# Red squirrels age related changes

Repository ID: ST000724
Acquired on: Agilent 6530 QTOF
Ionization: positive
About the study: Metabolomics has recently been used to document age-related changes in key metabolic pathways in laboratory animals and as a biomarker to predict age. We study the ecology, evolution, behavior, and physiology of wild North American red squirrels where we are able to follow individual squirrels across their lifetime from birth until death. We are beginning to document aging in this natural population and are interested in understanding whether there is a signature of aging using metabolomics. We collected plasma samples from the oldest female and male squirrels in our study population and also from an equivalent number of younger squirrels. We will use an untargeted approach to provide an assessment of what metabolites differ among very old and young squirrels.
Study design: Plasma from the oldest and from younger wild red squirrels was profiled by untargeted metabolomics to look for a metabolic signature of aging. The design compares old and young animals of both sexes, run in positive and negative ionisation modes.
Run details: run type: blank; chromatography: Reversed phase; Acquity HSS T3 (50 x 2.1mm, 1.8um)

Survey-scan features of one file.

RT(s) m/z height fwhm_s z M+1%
1463 811.027 6.3e3 3 2 83
1463 812.028 3.6e3 4 1 35
1465 740.525 4.3e3 3 1 44
1465 790.041 3.9e3 4 1 38
1466 398.760 3.5e3 3 - -
1470 777.541 1.5e4 5 2 94
1470 786.533 7.8e3 3 2 76
1470 716.525 6.1e3 4 1 43
1470 777.546 1.4e4 6 2 103
1470 716.530 5.4e3 4 1 49
1470 789.542 3.4e3 7 - -
1470 406.750 3.3e3 5 2 42
1471 804.555 1.7e4 10 1 70
1471 591.264 6.2e3 6 1 43
1471 407.750 5.0e3 5 2 47
1471 854.567 4.2e3 5 1 62
1471 478.330 1.3e4 5 1 28
1471 420.259 3.4e3 12 2 59
1472 802.549 1.2e4 5 2 102
1472 812.038 5.2e3 5 - -
1472 806.055 5.0e3 5 - -
1472 743.603 4.2e3 4 1 49
1472 836.551 3.2e3 3 2 98
1472 827.560 5.7e3 4 2 109
1472 432.756 4.2e3 5 - -
1472 842.552 3.2e3 4 1 62
1473 168.982 1.2e4 10 1 18
1473 173.961 3.0e3 10 - -
1473 184.985 1.3e4 10 - -
1473 766.546 1.2e4 5 1 46
1473 145.954 6.4e3 10 - -
1473 140.995 4.9e3 10 - -
1474 768.558 1.1e4 5 1 49
1474 99.969 6.1e3 9 - -
1474 791.052 5.2e3 5 - -
1474 824.543 4.9e3 6 2 100
1474 716.555 3.9e3 6 1 51
1474 819.064 3.8e3 6 1 37
1474 799.542 3.3e3 8 2 85
1474 794.052 3.1e3 7 1 64
1474 815.556 8.6e3 6 2 94
1474 791.045 5.4e3 4 - -
1474 339.167 3.5e3 7 - -
1474 433.262 3.0e3 5 2 78
1475 504.346 1.2e4 6 1 32
1476 792.587 9.9e3 8 - -
1476 337.168 7.8e3 10 1 20
1476 617.278 6.2e3 7 1 39
1476 805.058 3.9e3 7 - -
1476 814.558 3.8e3 11 - -
1476 127.957 3.4e3 10 - -
1476 790.572 2.0e4 4 1 55
1476 803.556 1.6e4 7 2 99
1476 812.550 1.2e4 6 2 55
1476 764.524 3.6e3 4 1 50
1477 742.541 1.4e4 5 - -
1477 141.959 5.6e3 9 - -
1477 186.981 5.6e3 10 1 15
1477 433.267 3.1e3 5 2 72
1477 431.388 1.9e4 4 1 26
1477 143.959 1.5e4 10 - -
1477 430.381 1.1e4 3 - -
1477 84.960 1.1e4 10 - -
1477 818.563 7.7e3 6 - -
1477 420.756 5.3e3 7 - -
1477 429.372 4.2e3 3 - -
1477 419.757 3.5e3 7 - -
1478 748.528 1.7e4 3 1 47
1478 820.584 8.5e3 5 1 56
1478 385.281 4.2e3 4 2 51
1478 777.065 4.1e3 4 2 111
1479 478.330 5.9e3 4 1 28
1479 363.184 3.4e3 3 1 28
1482 925.512 3.1e3 9 1 59
1483 718.576 1.2e4 5 1 48
1483 591.264 6.9e3 10 1 43
1483 671.573 3.7e3 9 1 43
1483 788.798 3.2e3 4 - -
1483 899.709 3.3e3 5 1 67
1483 907.767 3.3e3 8 1 62
1484 816.587 1.7e4 3 1 54
1484 746.518 1.3e4 3 1 41
1484 685.555 4.5e3 8 1 55
1484 822.597 7.2e3 3 1 61
1484 778.549 3.1e3 5 2 77
1485 856.582 8.0e3 9 1 53
1485 386.762 6.5e3 5 2 45
1485 575.269 3.3e3 7 1 50
1485 783.049 3.2e3 5 - -
1486 390.765 8.7e3 4 2 44
1486 838.567 3.1e3 8 1 59
1486 775.565 8.7e3 5 - -
1486 776.557 4.3e3 5 - -
1487 700.528 1.6e4 4 1 44
1487 405.770 1.0e4 4 2 51
1487 722.511 5.0e3 4 1 52
1487 159.982 3.9e3 7 - -
1487 182.970 4.1e3 6 - -
1487 167.010 3.8e3 7 - -
1487 795.057 3.4e3 4 - -
1488 84.960 2.2e4 8 - -
1488 145.954 1.3e4 7 1 10
1488 140.995 8.4e3 7 - -
1488 173.962 5.2e3 7 - -
1488 561.449 3.0e3 5 1 49
1488 424.777 1.2e4 5 2 58
1488 99.969 1.1e4 7 - -
1488 813.599 5.8e3 7 - -
1488 101.965 4.1e3 7 - -
1488 504.346 3.7e3 5 1 41
1489 424.774 1.3e4 6 2 53
1489 127.957 6.8e3 7 - -
1489 169.984 4.1e3 7 1 19
1489 141.960 8.6e3 8 - -
1489 412.760 8.6e3 3 2 53
1489 415.772 4.9e3 6 2 47
1489 116.986 4.4e3 8 - -
1489 577.285 4.4e3 5 1 41
1489 809.065 4.2e3 4 1 45
1489 413.760 4.1e3 3 2 46
1489 142.990 3.5e3 8 - -
1489 852.546 3.0e3 4 1 55
1490 403.772 1.6e4 4 2 50
1490 398.288 5.5e3 4 - -
1490 398.785 3.0e3 2 - -
1490 771.584 6.5e3 10 - -
1490 822.599 5.3e3 4 1 57
1490 805.065 3.9e3 3 2 95
1490 787.062 3.2e3 3 - -
1491 780.582 1.1e4 3 - -
1491 784.061 5.0e3 3 - -
1491 778.075 3.1e3 3 2 97
1491 819.608 7.0e3 5 - -
1491 781.067 3.9e3 4 1 58
1495 772.073 4.6e3 8 - -
1495 779.562 1.9e4 6 2 91
1495 789.045 7.8e3 7 2 92
1495 718.541 4.8e3 5 1 40
1496 478.330 1.8e4 8 1 26
1496 780.573 1.8e4 6 1 45
1496 339.183 8.3e3 9 1 22
1496 421.268 4.8e3 10 2 63
1496 781.058 4.5e3 6 - -
1496 726.543 7.8e3 8 1 47
1496 407.758 3.5e3 8 1 41
1496 844.546 3.3e3 5 1 68
1496 802.570 3.1e3 10 1 70
1497 758.589 8.8e3 3 - -
1497 759.579 4.1e3 9 - -
1497 733.621 1.3e4 5 1 47
1498 820.066 3.7e3 5 - -
1498 755.604 3.1e3 6 - -
1498 416.779 1.1e4 6 2 58
1498 817.063 6.6e3 5 - -
1498 797.063 3.9e3 6 - -
1498 820.073 3.7e3 6 - -
1498 825.556 3.6e3 6 2 71
1498 426.765 3.3e3 7 1 31
1499 748.580 8.3e3 4 1 46
1499 425.767 6.0e3 5 2 58
1499 834.071 5.0e3 4 - -
1499 436.777 1.9e4 5 2 57
1499 445.764 3.5e3 5 2 56
1500 756.591 6.8e3 5 - -
1500 853.573 3.9e3 5 2 92
1500 184.985 2.2e4 9 - -
1500 752.558 7.2e3 5 1 45
1500 776.562 3.3e3 8 1 65
1500 101.965 3.2e3 9 - -
1500 142.990 3.1e3 8 - -
1500 167.009 3.1e3 8 - -
1501 84.960 1.9e4 8 - -
1501 145.954 1.0e4 9 - -
1501 186.981 8.7e3 9 - -
1501 140.995 8.0e3 8 - -
1501 814.556 7.9e3 3 1 56
1501 127.958 5.9e3 9 - -
1501 116.986 3.6e3 9 - -
1501 587.466 3.5e3 4 1 38
1501 798.600 2.1e4 4 1 51
1501 168.982 2.1e4 9 1 17
1501 820.586 1.0e4 6 1 62
1501 99.969 9.2e3 8 - -
1501 805.609 8.5e3 5 - -
1501 141.959 7.9e3 9 - -
1501 806.598 6.8e3 7 - -
1501 767.598 4.6e3 4 - -
1501 173.962 4.1e3 9 - -
1501 369.352 4.1e3 8 1 31
1501 182.969 3.9e3 7 - -
1501 159.982 3.6e3 8 - -
1501 685.553 3.3e3 7 1 46
1502 745.619 1.6e4 5 1 54
1502 504.345 5.1e3 4 1 30
1502 404.783 3.3e3 4 2 55
1502 821.079 4.1e3 5 2 151
1502 413.776 3.5e3 4 - -
1503 826.562 3.9e3 8 - -
1504 433.764 4.5e3 5 - -
1504 829.572 1.2e4 4 2 112
1504 838.567 5.2e3 3 2 96
1504 361.168 4.5e3 5 1 26
1504 434.271 3.3e3 9 - -
1505 718.574 1.2e4 5 1 47
1506 818.071 7.8e3 7 - -
1507 827.061 3.7e3 8 2 97
1511 746.563 3.2e3 4 - -
1512 805.572 1.8e4 6 2 101
1512 814.562 7.1e3 5 2 103
1512 422.763 3.4e3 10 2 51
1512 506.361 1.4e4 8 1 30
1512 337.168 7.1e3 7 1 19
1512 421.764 5.7e3 9 2 59
1512 821.620 5.5e3 4 - -
1512 434.277 4.4e3 6 - -
1512 420.764 4.1e3 8 2 51
1512 767.544 3.1e3 3 - -
1513 424.783 4.8e3 6 2 51
1513 870.557 3.5e3 9 - -
1514 832.590 2.2e4 11 1 64
1514 782.585 1.2e4 12 1 56
1514 831.625 8.5e3 8 - -
1514 839.613 6.5e3 3 - -
1514 830.581 5.5e3 5 2 99
1514 834.086 4.6e3 6 - -
1514 804.579 4.3e3 12 - -
1515 771.633 1.1e4 8 1 53
1515 437.785 1.1e4 4 2 45
1515 742.572 1.3e4 5 1 47
1515 182.971 4.0e3 5 - -
1516 794.604 2.2e4 7 1 49
1516 810.060 3.4e3 4 - -
1516 766.570 2.0e4 6 1 43
1516 793.609 4.6e3 10 - -
1517 816.587 1.2e4 7 1 54
1517 391.772 3.7e3 4 2 43
1517 406.778 4.2e3 6 2 55
1518 758.579 7.2e3 12 - -
1518 752.560 6.9e3 6 1 50
1518 702.545 5.4e3 7 1 56
1519 429.373 8.8e3 7 1 38
1519 759.609 5.0e3 5 - -
1519 780.560 4.9e3 11 - -
1520 99.969 1.4e4 88 - -
1520 866.548 4.2e3 10 1 56
1520 876.582 3.8e3 5 - -
1520 145.954 1.7e4 88 - -
1520 842.600 6.9e3 5 1 56
1520 709.571 3.6e3 6 - -
1521 853.724 5.9e3 5 - -
1521 905.752 4.7e3 5 1 55
1521 927.745 3.3e3 5 1 73
1521 613.481 1.9e4 4 1 38
1521 819.619 1.8e4 4 1 82
1521 369.352 1.1e4 8 1 31
1521 671.573 9.4e3 5 1 47
1521 893.719 9.3e3 5 1 70
1521 840.585 8.8e3 6 1 54
1521 695.576 8.6e3 5 1 57
1521 907.769 7.5e3 5 1 57
1521 669.560 6.4e3 5 1 50
1521 295.227 5.6e3 7 1 24
1521 917.723 4.9e3 5 - -
1521 937.745 4.8e3 5 1 74
1521 923.763 4.0e3 4 1 73
1521 929.753 3.9e3 5 1 59
1521 939.756 3.4e3 6 1 61
1521 927.734 3.3e3 6 1 72
1522 142.990 5.6e3 88 - -
1522 798.604 1.3e4 3 - -
1522 663.497 1.1e4 3 - -
1522 799.575 5.9e3 2 - -
1522 603.299 3.9e3 6 1 39
1523 892.558 4.5e3 7 1 61
1523 824.607 4.1e3 11 - -
1523 563.465 4.7e3 6 1 35
1524 619.294 8.8e3 25 1 46
1524 392.779 5.5e3 6 2 56
1524 902.581 3.1e3 10 1 56
1525 799.081 3.1e3 6 - -
1525 896.565 3.4e3 10 - -
1526 831.587 1.2e4 5 2 98
1526 363.183 6.1e3 6 1 26
1526 434.773 5.6e3 6 2 47
1526 840.576 5.5e3 4 2 99
1526 805.096 5.1e3 7 1 60
1526 833.088 4.3e3 5 - -
1526 433.773 3.1e3 6 - -
1526 506.361 1.1e4 7 1 32
1526 447.282 3.4e3 6 2 69
1526 808.096 3.0e3 12 - -
1527 823.598 3.4e3 9 2 88
1528 805.595 5.1e3 9 - -
1528 858.598 1.7e4 6 1 60
1528 416.779 3.2e3 6 2 57
1528 437.784 3.1e3 8 2 60
1530 399.296 1.3e4 8 2 52
1530 617.515 5.3e3 5 1 46
1530 395.757 6.8e3 5 2 46
1530 599.503 4.1e3 6 1 47
1531 854.561 4.7e3 8 - -
1531 634.540 3.2e3 8 1 45
1531 736.548 4.0e3 5 1 70
1532 663.473 5.9e3 5 1 50
1532 847.603 3.5e3 6 - -
1532 821.622 1.0e4 12 - -
1532 685.437 9.9e3 4 1 51
1532 824.622 7.3e3 11 1 58
1532 846.612 5.9e3 12 - -
1532 400.779 4.6e3 5 2 43
1533 842.603 1.3e4 9 1 60
1533 758.582 5.1e3 5 - -
1533 830.632 3.6e3 6 - -
1534 862.626 4.0e3 6 1 59
1534 404.780 3.3e3 4 2 61
1535 780.565 4.8e3 15 - -
1535 854.725 3.9e3 10 - -
1535 750.542 1.1e4 5 1 52
1536 800.616 1.8e4 6 1 55
1536 603.301 3.5e3 10 1 43
1536 383.758 3.0e3 5 2 44
1536 295.226 4.8e3 10 - -
1536 689.525 3.2e3 5 - -
1537 695.576 7.3e3 9 1 54
1537 669.560 4.5e3 10 1 54
1537 905.752 3.7e3 9 1 61
1537 844.617 1.3e4 6 1 54
1537 893.721 1.1e4 9 1 62
1537 853.723 6.7e3 9 - -
1537 917.723 5.8e3 9 1 68
1537 907.769 5.4e3 9 1 60
1537 851.702 4.3e3 6 1 65
1537 758.576 4.3e3 12 - -
1537 937.744 4.0e3 10 1 64
1537 935.730 4.0e3 7 1 60
1537 929.754 3.3e3 8 1 75
1538 671.574 6.3e3 10 1 45
1538 549.489 6.3e3 5 - -
1538 919.734 5.5e3 9 1 64
1538 927.741 4.0e3 8 1 60
1540 778.575 9.2e3 6 1 50
1540 605.315 7.2e3 5 1 42
1540 426.777 5.2e3 5 2 47
1541 417.788 1.2e4 6 2 53
1541 880.573 6.3e3 11 1 65
1541 869.601 3.4e3 12 - -
1541 870.586 3.2e3 14 1 59
1542 421.289 8.3e3 6 - -
1542 810.110 4.6e3 7 - -
1542 804.610 4.0e3 5 - -
1542 412.304 2.0e4 7 2 56
1542 421.784 5.6e3 5 2 86
1542 815.094 4.1e3 6 2 111
1542 804.621 3.7e3 3 2 101
1543 806.107 8.4e3 5 2 111
1543 812.091 5.1e3 4 1 39
1543 754.575 4.6e3 7 1 49
1544 808.091 1.1e4 5 - -
1544 506.361 1.3e4 7 1 30
1544 809.107 6.9e3 6 - -
1544 339.183 5.8e3 7 1 22
1544 817.078 3.8e3 6 2 94
1545 811.095 1.2e4 4 - -
1545 872.583 3.2e3 10 1 63
1545 841.608 3.2e3 4 - -
1545 619.294 9.2e3 9 - -
1545 746.572 7.9e3 6 1 52
1545 438.792 4.5e3 6 2 53
1546 768.558 3.9e3 6 - -
1546 868.567 3.6e3 6 - -
1546 878.580 3.1e3 12 1 66
1548 819.111 5.0e3 7 1 69
1548 822.119 4.1e3 6 - -
1548 823.121 3.6e3 8 - -
1549 434.297 1.2e4 6 2 56
1549 435.296 6.4e3 6 2 56
1549 430.795 5.0e3 7 2 65
1550 830.637 7.9e3 5 2 103
1550 430.797 4.9e3 8 2 67
1550 433.296 3.5e3 6 2 69
1550 901.649 3.1e3 5 1 60
1550 906.591 1.0e4 7 1 66
1551 836.640 8.1e3 6 - -
1551 844.619 1.9e4 8 1 55
1552 639.497 7.3e3 5 1 47
1552 891.611 3.9e3 6 1 78
1552 870.621 3.1e3 10 1 48
1553 783.621 3.8e3 6 - -
1553 809.610 3.6e3 8 - -
1554 761.647 5.6e3 7 1 44
1554 754.577 4.4e3 8 1 56
1554 868.602 4.1e3 7 1 65
1554 849.662 3.6e3 3 - -
1554 787.624 3.6e3 4 - -
1555 817.650 5.4e3 13 - -
1555 821.629 4.9e3 8 - -
1555 848.647 4.4e3 9 - -
1555 138.972 4.1e3 56 - -
1555 906.747 3.5e3 4 - -
1555 760.597 3.0e3 23 - -
